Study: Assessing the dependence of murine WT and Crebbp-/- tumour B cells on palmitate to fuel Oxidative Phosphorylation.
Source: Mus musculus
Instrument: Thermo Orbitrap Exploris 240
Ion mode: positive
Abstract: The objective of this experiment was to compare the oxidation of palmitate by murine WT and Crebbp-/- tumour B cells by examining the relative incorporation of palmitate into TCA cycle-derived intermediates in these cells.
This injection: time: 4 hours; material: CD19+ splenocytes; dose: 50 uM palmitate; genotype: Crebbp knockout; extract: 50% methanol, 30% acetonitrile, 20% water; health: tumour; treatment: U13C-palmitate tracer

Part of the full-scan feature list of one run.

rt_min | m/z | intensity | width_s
19.23 | 284.295 | 1.3e5 | 16
19.23 | 193.159 | 1.3e5 | 21
19.23 | 283.227 | 1.1e5 | 20
19.23 | 280.264 | 1.1e5 | 16
19.23 | 286.201 | 1.1e5 | 20
19.23 | 329.154 | 1.1e5 | 11
19.23 | 340.357 | 1.0e5 | 15
19.23 | 256.264 | 1.0e5 | 15
19.23 | 229.180 | 9.9e4 | 13
19.23 | 300.253 | 9.0e4 | 10
19.23 | 336.311 | 8.6e4 | 16
19.23 | 216.196 | 8.3e4 | 15
19.23 | 663.454 | 8.3e4 | 14
19.23 | 351.207 | 8.2e4 | 8
19.23 | 420.332 | 7.8e4 | 15
19.23 | 175.148 | 7.4e4 | 14
19.23 | 556.442 | 7.3e4 | 16
19.23 | 177.055 | 7.2e4 | 10
19.23 | 284.197 | 6.6e4 | 22
19.23 | 426.189 | 6.6e4 | 18
19.23 | 242.211 | 6.6e4 | 19
19.23 | 370.332 | 6.5e4 | 16
19.23 | 295.227 | 6.3e4 | 11
19.23 | 227.128 | 6.1e4 | 5
19.23 | 185.117 | 5.8e4 | 6
19.23 | 253.253 | 5.7e4 | 7
19.23 | 399.108 | 5.7e4 | 22
19.23 | 244.133 | 5.6e4 | 24
19.23 | 554.176 | 5.3e4 | 18
19.23 | 339.326 | 5.3e4 | 18
19.24 | 391.284 | 6.4e5 | 18
19.24 | 401.248 | 3.7e5 | 24
19.24 | 425.363 | 3.5e5 | 19
19.24 | 419.316 | 3.0e5 | 19
19.24 | 243.149 | 2.4e5 | 14
19.24 | 297.160 | 2.2e5 | 21
19.24 | 256.227 | 1.8e5 | 13
19.24 | 360.181 | 1.7e5 | 18
19.24 | 388.342 | 1.2e5 | 19
19.24 | 166.975 | 1.1e5 | 34
19.24 | 285.185 | 1.1e5 | 13
19.24 | 354.337 | 1.0e5 | 17
19.24 | 239.201 | 9.5e4 | 15
19.24 | 222.185 | 9.4e4 | 17
19.24 | 306.300 | 9.0e4 | 15
19.24 | 271.227 | 7.5e4 | 23
19.24 | 301.180 | 7.1e4 | 14
19.24 | 264.159 | 5.8e4 | 22
19.24 | 492.324 | 5.5e4 | 20
19.24 | 270.279 | 5.4e4 | 16
19.24 | 441.298 | 5.2e4 | 15
19.26 | 178.159 | 3.4e5 | 16
19.26 | 371.316 | 3.1e5 | 20
19.26 | 226.159 | 1.5e5 | 17
19.26 | 408.369 | 1.4e5 | 17
19.26 | 257.165 | 1.1e5 | 20
19.26 | 243.207 | 1.1e5 | 17
19.26 | 227.212 | 8.9e4 | 17
19.26 | 614.484 | 8.9e4 | 20
19.26 | 272.258 | 8.7e4 | 19
19.26 | 330.218 | 8.5e4 | 20
19.26 | 325.310 | 7.8e4 | 16
19.26 | 282.279 | 7.5e4 | 18
19.26 | 277.155 | 7.3e4 | 17
19.26 | 358.163 | 6.7e4 | 24
19.26 | 644.495 | 5.8e4 | 16
19.26 | 314.305 | 5.6e4 | 17
19.26 | 328.285 | 5.6e4 | 10
19.26 | 325.274 | 5.4e4 | 20
19.27 | 164.143 | 1.1e6 | 15
19.27 | 684.203 | 5.9e5 | 15
19.27 | 172.133 | 2.8e5 | 21
19.27 | 280.170 | 1.6e5 | 12
19.27 | 313.191 | 1.4e5 | 14
19.27 | 447.346 | 1.3e5 | 20
19.27 | 314.269 | 1.1e5 | 20
19.27 | 283.170 | 1.0e5 | 10
19.27 | 468.390 | 9.7e4 | 21
19.27 | 296.052 | 9.5e4 | 22
19.27 | 294.134 | 9.3e4 | 18
19.27 | 249.185 | 9.2e4 | 18
19.27 | 223.169 | 8.9e4 | 17
19.27 | 237.185 | 8.7e4 | 19
19.27 | 299.258 | 8.3e4 | 21
19.27 | 354.206 | 8.3e4 | 16
19.27 | 540.447 | 8.2e4 | 17
19.27 | 232.170 | 5.9e4 | 17
19.27 | 301.216 | 5.8e4 | 19
19.27 | 293.248 | 5.5e4 | 11
19.27 | 299.201 | 5.3e4 | 8
19.29 | 212.143 | 1.8e5 | 14
19.29 | 198.128 | 1.3e5 | 13
19.29 | 210.185 | 1.2e5 | 16
19.29 | 249.127 | 9.2e4 | 15
19.29 | 467.147 | 7.8e4 | 23
19.29 | 200.165 | 7.7e4 | 20
19.29 | 269.190 | 7.7e4 | 14
19.29 | 647.459 | 6.8e4 | 15
19.29 | 212.164 | 5.4e4 | 15
19.31 | 267.174 | 1.5e5 | 15
19.31 | 760.220 | 1.4e5 | 17
19.31 | 212.033 | 1.4e5 | 31
19.31 | 413.266 | 9.7e4 | 16
19.31 | 89.071 | 5.3e4 | 166
19.32 | 193.095 | 1.3e5 | 52
19.32 | 335.158 | 7.2e4 | 29
19.34 | 180.102 | 9.4e4 | 21
19.34 | 545.999 | 5.7e4 | 21
19.35 | 832.241 | 1.7e5 | 21
19.37 | 758.222 | 2.8e5 | 18
19.37 | 256.059 | 1.3e5 | 40
19.38 | 85.076 | 7.3e5 | 4
19.38 | 103.087 | 5.9e5 | 5
19.38 | 98.071 | 4.5e5 | 4
19.38 | 128.082 | 1.6e5 | 22
19.38 | 101.071 | 1.2e5 | 5
19.40 | 311.056 | 5.3e4 | 11
19.43 | 232.112 | 5.1e5 | 11
19.43 | 833.242 | 1.3e5 | 20
19.45 | 176.092 | 7.4e4 | 122
19.45 | 276.108 | 6.5e4 | 78
19.46 | 290.123 | 4.6e5 | 109
19.46 | 274.274 | 2.0e5 | 12
19.48 | 85.076 | 2.6e5 | 4
19.48 | 103.087 | 1.6e5 | 4
19.48 | 246.243 | 6.5e4 | 11
19.51 | 258.097 | 8.0e4 | 118
19.51 | 194.102 | 7.0e4 | 82
19.53 | 329.280 | 9.1e4 | 46
19.56 | 369.348 | 8.7e4 | 18
19.66 | 291.127 | 6.8e4 | 89
19.75 | 103.087 | 8.2e5 | 6
19.75 | 137.082 | 5.5e4 | 9
19.78 | 98.071 | 1.1e6 | 6
19.78 | 124.087 | 2.3e5 | 6
19.78 | 126.103 | 1.4e5 | 6
19.80 | 212.089 | 7.7e4 | 30
19.83 | 212.090 | 7.5e4 | 10
19.88 | 95.061 | 1.1e6 | 13
19.91 | 212.090 | 9.8e4 | 5
19.91 | 242.284 | 6.7e4 | 56
19.92 | 147.092 | 1.1e6 | 45
19.94 | 103.087 | 5.8e5 | 5
19.94 | 87.055 | 8.2e4 | 27
19.96 | 214.253 | 7.4e4 | 80
20.02 | 144.077 | 6.2e4 | 25
20.05 | 98.071 | 7.8e5 | 11
20.05 | 119.082 | 4.2e5 | 19
20.05 | 212.090 | 8.3e4 | 5
20.05 | 86.084 | 7.5e4 | 23
20.07 | 103.087 | 9.2e5 | 9
20.07 | 101.071 | 2.8e5 | 13
20.07 | 124.087 | 2.1e5 | 11
20.07 | 97.076 | 9.1e4 | 22
20.07 | 140.082 | 8.8e4 | 15
20.07 | 76.039 | 6.5e4 | 13
20.08 | 110.071 | 2.4e5 | 12
20.08 | 122.071 | 1.8e5 | 13
20.08 | 125.082 | 1.7e5 | 11
20.08 | 172.072 | 1.6e5 | 8
20.08 | 115.087 | 8.5e4 | 21
20.08 | 84.056 | 6.7e4 | 26
20.10 | 95.061 | 1.0e6 | 26
20.21 | 212.088 | 8.4e4 | 25
20.22 | 124.087 | 2.3e5 | 5
20.26 | 161.110 | 5.4e4 | 8
20.37 | 212.089 | 8.8e4 | 20
20.38 | 98.071 | 6.1e5 | 7
20.38 | 119.082 | 3.2e5 | 10
20.38 | 124.087 | 2.6e5 | 6
20.38 | 137.082 | 5.3e4 | 8
20.41 | 122.071 | 1.2e5 | 8
20.41 | 125.082 | 1.1e5 | 9
20.41 | 87.055 | 7.0e4 | 9
20.41 | 84.056 | 5.5e4 | 8
20.41 | 86.084 | 5.5e4 | 8
20.43 | 103.087 | 6.7e5 | 7
20.43 | 101.071 | 2.3e5 | 8
20.43 | 110.071 | 1.5e5 | 8
20.51 | 212.089 | 1.1e5 | 13
20.53 | 95.061 | 7.5e5 | 8
20.54 | 103.087 | 5.0e5 | 4
20.54 | 98.071 | 4.9e5 | 4
20.54 | 124.087 | 1.8e5 | 4
20.64 | 212.090 | 9.0e4 | 9
20.65 | 95.061 | 7.3e5 | 15
20.70 | 103.087 | 7.5e5 | 3
20.70 | 98.071 | 4.0e5 | 4
20.70 | 101.071 | 2.8e5 | 4
20.70 | 110.071 | 1.7e5 | 5
20.70 | 122.071 | 1.6e5 | 4
20.70 | 124.087 | 1.3e5 | 4
20.70 | 87.055 | 9.6e4 | 4
20.70 | 97.076 | 9.5e4 | 5
20.70 | 195.123 | 9.0e4 | 56
20.73 | 104.071 | 1.0e6 | 17
20.81 | 138.111 | 5.4e4 | 92
20.82 | 85.076 | 7.5e5 | 3
20.86 | 212.090 | 8.4e4 | 19
20.93 | 98.071 | 7.5e5 | 10
20.93 | 101.071 | 4.0e5 | 6
20.93 | 110.071 | 2.9e5 | 7
20.93 | 124.087 | 2.8e5 | 10
20.93 | 122.071 | 2.7e5 | 5
20.93 | 151.123 | 2.0e5 | 101
20.93 | 125.082 | 1.8e5 | 8
20.93 | 126.103 | 1.7e5 | 6
20.93 | 115.087 | 1.3e5 | 7
20.93 | 97.076 | 1.2e5 | 6
20.93 | 140.082 | 1.0e5 | 13
20.93 | 86.084 | 9.6e4 | 6
20.93 | 84.056 | 8.9e4 | 7
20.93 | 87.055 | 8.2e4 | 10
20.93 | 76.039 | 7.9e4 | 6
20.93 | 137.082 | 7.4e4 | 11
20.93 | 144.077 | 6.4e4 | 7
20.93 | 153.114 | 5.9e4 | 8
20.97 | 119.082 | 4.1e5 | 7
20.98 | 215.094 | 6.0e4 | 66
21.03 | 194.085 | 6.3e5 | 29
21.04 | 219.174 | 2.0e5 | 29
21.08 | 195.123 | 9.1e4 | 27
21.12 | 212.088 | 1.1e5 | 37
21.15 | 98.071 | 9.7e5 | 3
21.15 | 124.087 | 2.6e5 | 4
21.17 | 103.087 | 5.1e5 | 3
21.20 | 298.347 | 9.5e4 | 27
21.22 | 383.160 | 5.3e4 | 8
21.25 | 98.071 | 7.6e5 | 4
21.25 | 119.082 | 4.5e5 | 5
21.25 | 101.071 | 3.5e5 | 4
21.25 | 110.071 | 2.4e5 | 5
21.25 | 122.071 | 2.0e5 | 6
21.25 | 125.082 | 1.9e5 | 5
21.25 | 124.087 | 1.9e5 | 4
21.25 | 128.082 | 1.6e5 | 4
21.25 | 126.103 | 1.2e5 | 4
21.25 | 97.076 | 1.2e5 | 5
21.25 | 140.082 | 1.1e5 | 4
21.25 | 115.087 | 1.0e5 | 5
21.25 | 86.084 | 8.9e4 | 5
21.25 | 144.077 | 6.7e4 | 5
21.36 | 194.085 | 6.6e5 | 18
21.37 | 212.089 | 1.4e5 | 26
21.41 | 215.094 | 6.9e4 | 6
21.42 | 95.061 | 8.8e5 | 39
21.44 | 147.092 | 1.1e6 | 8
21.44 | 103.087 | 9.7e5 | 4
21.44 | 98.071 | 4.4e5 | 5
21.44 | 101.071 | 3.1e5 | 4
21.44 | 124.087 | 1.5e5 | 4
21.44 | 122.071 | 1.4e5 | 5
21.52 | 101.071 | 2.3e5 | 9
21.53 | 98.071 | 9.7e5 | 4
21.53 | 103.087 | 7.0e5 | 9
21.53 | 124.087 | 2.5e5 | 4
21.56 | 119.082 | 3.6e5 | 6
21.56 | 122.071 | 1.1e5 | 6
21.59 | 215.094 | 6.8e4 | 12
21.64 | 195.123 | 8.7e4 | 37
21.66 | 85.076 | 9.5e5 | 7
21.71 | 194.085 | 7.4e5 | 17
21.71 | 103.087 | 4.5e5 | 7
21.74 | 172.072 | 6.5e4 | 13
21.80 | 85.076 | 5.8e5 | 3
21.80 | 103.087 | 3.0e5 | 4
21.88 | 85.076 | 8.4e5 | 4
21.88 | 103.087 | 5.0e5 | 4
21.89 | 194.085 | 7.0e5 | 8
21.93 | 98.071 | 6.8e5 | 5
21.93 | 124.087 | 2.3e5 | 5
21.93 | 122.071 | 7.7e4 | 8
21.96 | 85.076 | 9.4e5 | 4
21.96 | 103.087 | 5.5e5 | 4
21.96 | 97.076 | 5.9e4 | 7
22.02 | 194.085 | 7.7e5 | 19
22.04 | 383.159 | 5.5e4 | 8
22.07 | 95.061 | 1.0e6 | 29
22.08 | 85.076 | 2.9e5 | 4
22.08 | 103.087 | 1.4e5 | 4
22.10 | 147.092 | 9.9e5 | 13
22.10 | 195.123 | 9.5e4 | 26
22.13 | 212.088 | 1.5e5 | 20
22.13 | 339.170 | 7.3e4 | 10
22.21 | 95.061 | 1.1e6 | 11
22.29 | 215.094 | 8.2e4 | 59
22.33 | 172.072 | 6.2e4 | 8
22.35 | 147.092 | 1.0e6 | 6
22.38 | 85.076 | 1.1e6 | 4
22.38 | 103.087 | 6.1e5 | 4
22.38 | 98.071 | 4.0e5 | 7
22.38 | 101.071 | 1.3e5 | 9
22.38 | 97.076 | 6.5e4 | 7
22.51 | 212.090 | 1.8e5 | 6
22.54 | 85.076 | 8.8e5 | 4
22.54 | 103.087 | 5.3e5 | 4
22.54 | 98.071 | 4.6e5 | 5
22.54 | 101.071 | 1.5e5 | 4
22.54 | 124.087 | 9.6e4 | 4
22.54 | 110.071 | 8.2e4 | 5
22.54 | 122.071 | 7.5e4 | 9
22.59 | 212.089 | 1.5e5 | 13
22.68 | 85.076 | 4.4e5 | 4
22.68 | 103.087 | 2.9e5 | 4
22.70 | 194.085 | 8.1e5 | 26
22.70 | 195.123 | 9.2e4 | 30
22.79 | 103.087 | 1.1e6 | 4
22.79 | 98.071 | 1.1e6 | 4
22.79 | 124.087 | 2.4e5 | 4
22.79 | 101.071 | 2.3e5 | 4
22.79 | 110.071 | 1.7e5 | 5
22.81 | 215.094 | 9.1e4 | 12
22.84 | 194.085 | 8.4e5 | 10
22.85 | 85.076 | 3.4e5 | 4
22.85 | 103.087 | 2.2e5 | 5
22.88 | 195.123 | 8.8e4 | 10
22.95 | 85.076 | 8.4e5 | 4
22.95 | 103.087 | 5.7e5 | 4
